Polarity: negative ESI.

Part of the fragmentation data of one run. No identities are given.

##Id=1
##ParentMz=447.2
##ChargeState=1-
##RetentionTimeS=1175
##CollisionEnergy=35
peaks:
[401.0]=100.00
[402.0]=20.03
$$$$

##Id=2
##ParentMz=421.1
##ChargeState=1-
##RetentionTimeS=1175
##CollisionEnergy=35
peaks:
[375.0]=100.00
[376.0]=13.09
$$$$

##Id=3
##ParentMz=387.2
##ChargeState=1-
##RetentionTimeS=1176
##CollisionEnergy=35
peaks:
[163.1]=100.00
[164.2]=11.36
[207.0]=10.13
[225.0]=8.10
[318.8]=10.00
[341.1]=12.59
[342.1]=4.25
[344.0]=7.43
[347.8]=6.98
[369.1]=35.01
$$$$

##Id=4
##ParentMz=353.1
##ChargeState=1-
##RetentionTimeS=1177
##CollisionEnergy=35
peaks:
[179.1]=4.62
[191.0]=100.00
[192.0]=6.87
$$$$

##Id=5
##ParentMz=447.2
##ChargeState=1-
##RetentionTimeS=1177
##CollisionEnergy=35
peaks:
[401.1]=100.00
[402.1]=19.75
$$$$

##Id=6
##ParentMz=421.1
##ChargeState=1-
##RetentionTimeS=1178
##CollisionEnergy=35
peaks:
[375.0]=100.00
[376.0]=11.70
$$$$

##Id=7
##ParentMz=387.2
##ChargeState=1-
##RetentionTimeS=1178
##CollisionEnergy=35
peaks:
[163.1]=100.00
[164.1]=13.89
[206.9]=4.99
[225.1]=4.22
[318.7]=6.55
[341.0]=19.71
[343.1]=4.95
[344.0]=7.90
[347.9]=6.82
[369.1]=26.37
$$$$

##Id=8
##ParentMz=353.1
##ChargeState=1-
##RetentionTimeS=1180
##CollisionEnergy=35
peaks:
[191.0]=100.00
[192.1]=6.42
$$$$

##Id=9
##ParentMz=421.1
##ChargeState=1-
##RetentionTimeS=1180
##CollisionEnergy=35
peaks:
[375.0]=100.00
[376.0]=14.67
$$$$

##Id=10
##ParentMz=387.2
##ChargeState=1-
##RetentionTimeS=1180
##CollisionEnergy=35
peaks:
[163.0]=100.00
[164.2]=13.57
[207.0]=9.70
[318.9]=8.17
[341.1]=11.58
[344.1]=4.15
[347.8]=9.91
[369.0]=31.08
[370.1]=7.35
$$$$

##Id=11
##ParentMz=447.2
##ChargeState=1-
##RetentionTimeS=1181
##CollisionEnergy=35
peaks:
[387.1]=4.55
[401.0]=100.00
[402.1]=30.40
$$$$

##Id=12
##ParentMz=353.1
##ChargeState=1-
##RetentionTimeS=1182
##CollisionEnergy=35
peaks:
[191.0]=100.00
[192.1]=6.99
$$$$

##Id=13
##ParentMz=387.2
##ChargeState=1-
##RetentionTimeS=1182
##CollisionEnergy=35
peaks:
[163.0]=100.00
[164.1]=6.86
[207.0]=6.12
[225.0]=4.32
[341.0]=10.97
[344.0]=6.30
[347.9]=9.63
[369.0]=28.64
[370.0]=4.95
$$$$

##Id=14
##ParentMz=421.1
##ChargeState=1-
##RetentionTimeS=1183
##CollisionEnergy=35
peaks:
[375.0]=100.00
[376.0]=11.37
$$$$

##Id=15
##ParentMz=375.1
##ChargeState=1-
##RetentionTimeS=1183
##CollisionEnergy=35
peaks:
[135.0]=31.74
[157.0]=6.94
[161.0]=13.57
[178.9]=100.00
[180.0]=9.41
[191.0]=17.49
[201.0]=82.52
[201.9]=7.84
[328.8]=16.48
[329.7]=12.13
[330.7]=38.53
[331.7]=12.03
[357.0]=8.58
$$$$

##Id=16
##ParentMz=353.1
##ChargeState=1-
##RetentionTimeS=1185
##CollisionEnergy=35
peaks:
[179.0]=4.91
[191.0]=100.00
[192.0]=6.23
$$$$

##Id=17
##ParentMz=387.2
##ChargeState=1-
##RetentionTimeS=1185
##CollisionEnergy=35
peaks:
[163.0]=100.00
[164.0]=15.34
[206.9]=6.20
[318.2]=5.12
[318.9]=4.79
[341.1]=12.41
[342.1]=5.35
[344.1]=6.60
[347.8]=8.13
[369.1]=28.64
[370.1]=5.61
$$$$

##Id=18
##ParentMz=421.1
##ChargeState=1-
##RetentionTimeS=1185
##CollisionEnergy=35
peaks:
[375.0]=100.00
[376.0]=14.16
$$$$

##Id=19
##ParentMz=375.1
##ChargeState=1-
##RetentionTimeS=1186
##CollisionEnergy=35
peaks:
[135.1]=29.61
[161.1]=13.79
[179.0]=100.00
[191.0]=13.37
[201.0]=71.34
[202.1]=9.08
[328.7]=16.59
[329.8]=15.19
[330.7]=38.89
[331.7]=8.73
[356.9]=6.93
$$$$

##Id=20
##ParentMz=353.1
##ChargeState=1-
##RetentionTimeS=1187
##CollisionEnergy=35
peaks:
[191.0]=100.00
[192.0]=7.31
$$$$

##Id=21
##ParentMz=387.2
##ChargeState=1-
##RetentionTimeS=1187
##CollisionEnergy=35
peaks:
[163.0]=100.00
[164.1]=8.92
[207.0]=5.25
[225.1]=4.21
[319.0]=4.79
[341.1]=16.32
[342.1]=4.85
[343.1]=4.50
[344.0]=4.19
[348.0]=5.66
[369.0]=24.38
[370.1]=4.70
$$$$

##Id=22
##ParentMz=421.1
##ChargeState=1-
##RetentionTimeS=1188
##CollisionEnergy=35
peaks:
[375.0]=100.00
[376.0]=14.14
$$$$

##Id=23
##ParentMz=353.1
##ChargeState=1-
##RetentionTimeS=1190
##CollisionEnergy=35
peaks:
[179.0]=4.86
[191.0]=100.00
[192.1]=7.10
$$$$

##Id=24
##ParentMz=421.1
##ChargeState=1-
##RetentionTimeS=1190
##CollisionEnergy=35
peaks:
[375.0]=100.00
[376.0]=14.15
$$$$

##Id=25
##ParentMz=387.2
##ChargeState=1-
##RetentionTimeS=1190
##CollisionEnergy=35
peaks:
[119.0]=4.08
[163.0]=100.00
[164.1]=9.03
[207.0]=18.01
[225.0]=6.90
[318.3]=8.98
[318.9]=11.74
[340.9]=20.14
[341.9]=8.06
[344.0]=21.07
[347.8]=16.61
[348.7]=4.89
[369.0]=30.49
[370.1]=11.06
$$$$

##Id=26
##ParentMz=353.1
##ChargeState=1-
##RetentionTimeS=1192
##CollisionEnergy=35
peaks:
[179.0]=5.27
[190.9]=100.00
[191.9]=7.56
$$$$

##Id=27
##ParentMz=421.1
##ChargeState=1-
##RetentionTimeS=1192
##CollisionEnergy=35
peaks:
[375.0]=100.00
[376.0]=13.39
$$$$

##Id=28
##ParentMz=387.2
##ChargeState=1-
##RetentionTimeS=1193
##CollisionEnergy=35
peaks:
[113.1]=4.07
[163.0]=100.00
[164.0]=17.66
[207.0]=25.37
[223.2]=4.79
[225.1]=23.89
[318.0]=4.15
[318.9]=22.25
[324.7]=6.11
[328.5]=7.11
[339.9]=8.95
[341.0]=36.99
[341.9]=18.38
[343.0]=10.18
[344.2]=24.50
[347.7]=23.50
[349.9]=11.63
[350.9]=5.35
[369.0]=31.96
[370.3]=9.50
$$$$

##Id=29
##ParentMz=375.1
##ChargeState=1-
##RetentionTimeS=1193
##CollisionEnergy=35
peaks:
[133.9]=4.75
[135.0]=32.20
[136.0]=4.57
[157.1]=4.35
[161.0]=21.52
[178.9]=89.84
[180.0]=10.17
[191.1]=20.12
[200.9]=100.00
[202.0]=8.33
[290.7]=4.36
[328.6]=27.44
[330.0]=26.81
[330.8]=57.57
[331.9]=14.79
[357.0]=10.06
$$$$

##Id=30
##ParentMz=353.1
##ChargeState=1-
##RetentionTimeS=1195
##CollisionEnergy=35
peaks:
[179.0]=5.70
[191.0]=100.00
[191.9]=6.56
$$$$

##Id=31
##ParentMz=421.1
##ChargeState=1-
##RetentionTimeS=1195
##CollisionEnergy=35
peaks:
[375.0]=100.00
[376.0]=12.96
$$$$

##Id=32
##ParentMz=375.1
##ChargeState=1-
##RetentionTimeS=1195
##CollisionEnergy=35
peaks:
[134.3]=5.36
[135.0]=31.76
[161.0]=12.40
[179.0]=100.00
[179.9]=8.92
[191.0]=17.79
[200.9]=86.43
[202.0]=5.29
[290.9]=5.00
[307.1]=6.71
[328.6]=27.64
[329.7]=24.66
[330.7]=62.35
[331.8]=8.75
[357.0]=16.43
$$$$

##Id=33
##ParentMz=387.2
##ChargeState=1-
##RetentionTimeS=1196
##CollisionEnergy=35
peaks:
[163.1]=100.00
[163.9]=8.97
[207.0]=33.91
[225.1]=19.53
[251.1]=4.18
[289.1]=7.43
[318.9]=19.78
[320.8]=4.28
[340.9]=55.22
[341.9]=15.20
[344.0]=23.05
[347.9]=18.19
[348.7]=5.11
[350.0]=8.26
[369.1]=24.90
[370.2]=5.56
$$$$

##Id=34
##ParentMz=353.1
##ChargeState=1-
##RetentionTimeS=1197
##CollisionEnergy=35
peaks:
[173.0]=7.48
[179.0]=6.95
[190.9]=100.00
[191.9]=7.14
$$$$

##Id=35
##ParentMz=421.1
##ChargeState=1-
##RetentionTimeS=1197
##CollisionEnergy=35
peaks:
[375.0]=100.00
[376.0]=15.60
$$$$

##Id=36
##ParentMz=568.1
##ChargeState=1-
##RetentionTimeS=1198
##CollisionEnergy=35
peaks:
[206.9]=17.92
[304.2]=15.31
[347.8]=100.00
[416.1]=5.05
[500.0]=5.35
[501.0]=5.44
[508.7]=4.43
[520.6]=53.71
[521.7]=24.29
[522.7]=5.38
[550.1]=6.29
$$$$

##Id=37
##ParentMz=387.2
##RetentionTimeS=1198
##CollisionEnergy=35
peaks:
[160.9]=4.03
[163.1]=100.00
[164.0]=16.04
[207.0]=17.25
[223.9]=4.25
[225.1]=17.76
[226.1]=4.19
[288.9]=4.21
[318.8]=14.51
[328.8]=6.76
[340.0]=5.42
[341.1]=41.97
[341.9]=13.96
[342.8]=6.66
[344.0]=30.47
[347.8]=14.47
[348.7]=4.94
[349.8]=6.65
[350.9]=5.10
[369.1]=23.77
[370.0]=6.72
$$$$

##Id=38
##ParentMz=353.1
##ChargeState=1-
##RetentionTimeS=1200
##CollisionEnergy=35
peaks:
[173.0]=12.87
[179.0]=10.29
[190.9]=100.00
[192.0]=6.46
$$$$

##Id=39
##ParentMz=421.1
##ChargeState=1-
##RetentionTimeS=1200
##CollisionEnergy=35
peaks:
[352.9]=5.31
[375.0]=100.00
[376.1]=12.10
$$$$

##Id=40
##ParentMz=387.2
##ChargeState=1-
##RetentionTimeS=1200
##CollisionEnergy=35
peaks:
[163.1]=100.00
[164.2]=11.49
[207.2]=14.83
[225.1]=14.15
[317.8]=5.12
[318.9]=10.31
[341.0]=26.27
[341.9]=9.94
[343.1]=6.86
[344.1]=7.45
[347.7]=20.78
[349.0]=5.55
[369.1]=29.37
[370.1]=11.93
$$$$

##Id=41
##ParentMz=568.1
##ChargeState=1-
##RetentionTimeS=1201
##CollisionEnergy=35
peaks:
[207.1]=19.34
[219.1]=5.20
[304.1]=14.59
[347.8]=100.00
[415.9]=4.70
[500.5]=10.82
[510.9]=7.17
[520.7]=54.79
[521.7]=34.35
[522.7]=9.56
$$$$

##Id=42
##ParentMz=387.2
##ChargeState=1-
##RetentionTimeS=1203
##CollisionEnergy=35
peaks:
[119.0]=4.62
[163.0]=100.00
[164.1]=10.87
[206.9]=14.55
[225.1]=8.54
[318.9]=16.09
[341.0]=27.37
[341.9]=5.66
[344.1]=20.13
[347.9]=20.01
[349.0]=8.72
[349.8]=6.70
[368.3]=6.89
[369.1]=17.50
[370.2]=5.05
$$$$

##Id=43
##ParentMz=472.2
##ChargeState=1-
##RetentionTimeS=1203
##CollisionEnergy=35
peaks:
[308.2]=100.00
[309.3]=16.33
[350.2]=48.95
[351.2]=13.75
[362.2]=5.82
[402.8]=4.72
[425.0]=7.76
[426.7]=8.52
$$$$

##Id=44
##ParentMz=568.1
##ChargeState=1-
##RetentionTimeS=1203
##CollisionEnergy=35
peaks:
[207.0]=20.32
[218.9]=6.85
[304.1]=14.20
[347.9]=100.00
[348.8]=7.74
[432.1]=4.10
[484.6]=5.51
[498.9]=6.03
[500.6]=9.99
[510.9]=4.17
[520.7]=83.40
[521.3]=7.15
[521.9]=25.00
[522.9]=10.01
[523.6]=5.14
[551.0]=5.12
$$$$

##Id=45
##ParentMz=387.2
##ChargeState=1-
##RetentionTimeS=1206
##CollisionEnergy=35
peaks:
[163.0]=100.00
[164.0]=10.41
[207.1]=10.87
[225.1]=6.29
[318.8]=7.37
[341.0]=18.13
[344.1]=10.42
[347.8]=13.76
[369.0]=14.82
[370.1]=5.54
$$$$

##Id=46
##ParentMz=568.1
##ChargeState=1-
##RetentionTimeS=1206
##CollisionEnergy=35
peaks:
[207.0]=17.33
[218.9]=4.90
[304.1]=14.76
[347.9]=100.00
[498.9]=4.92
[500.6]=5.17
[509.1]=4.05
[520.7]=50.59
[521.7]=16.65
[522.6]=4.71
$$$$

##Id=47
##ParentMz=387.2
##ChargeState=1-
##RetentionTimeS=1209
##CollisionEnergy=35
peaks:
[163.0]=100.00
[164.0]=9.76
[207.0]=16.28
[223.0]=4.52
[225.1]=5.25
[248.0]=4.21
[318.4]=10.93
[341.1]=8.67
[342.0]=4.01
[343.1]=4.59
[344.0]=6.05
[347.9]=9.88
[349.7]=4.20
[369.1]=10.30
$$$$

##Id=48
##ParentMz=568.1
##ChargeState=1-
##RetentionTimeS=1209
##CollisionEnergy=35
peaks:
[207.1]=19.62
[304.0]=15.82
[347.8]=100.00
[391.2]=5.58
[484.4]=7.46
[498.7]=6.51
[499.9]=5.35
[500.9]=9.80
[520.2]=13.37
[520.9]=43.41
[521.7]=19.57
[523.0]=8.85
$$$$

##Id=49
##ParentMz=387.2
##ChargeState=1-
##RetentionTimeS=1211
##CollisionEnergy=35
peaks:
[163.0]=100.00
[164.1]=9.13
[207.0]=7.89
[224.0]=5.25
[225.1]=4.02
[318.9]=7.63
[328.9]=4.23
[341.0]=12.59
[342.0]=12.83
[344.1]=8.61
[347.9]=12.32
[369.0]=19.07
[370.0]=5.13
$$$$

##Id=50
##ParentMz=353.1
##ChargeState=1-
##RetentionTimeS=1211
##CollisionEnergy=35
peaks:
[173.0]=5.22
[179.1]=6.83
[191.0]=100.00
[192.1]=6.10
[294.9]=6.08
$$$$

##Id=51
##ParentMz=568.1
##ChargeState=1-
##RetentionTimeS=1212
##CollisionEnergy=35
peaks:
[207.0]=18.21
[303.9]=15.56
[324.8]=4.57
[347.2]=4.61
[347.8]=100.00
[482.8]=4.03
[520.2]=14.92
[520.9]=23.19
[521.9]=12.55
[522.9]=9.70
$$$$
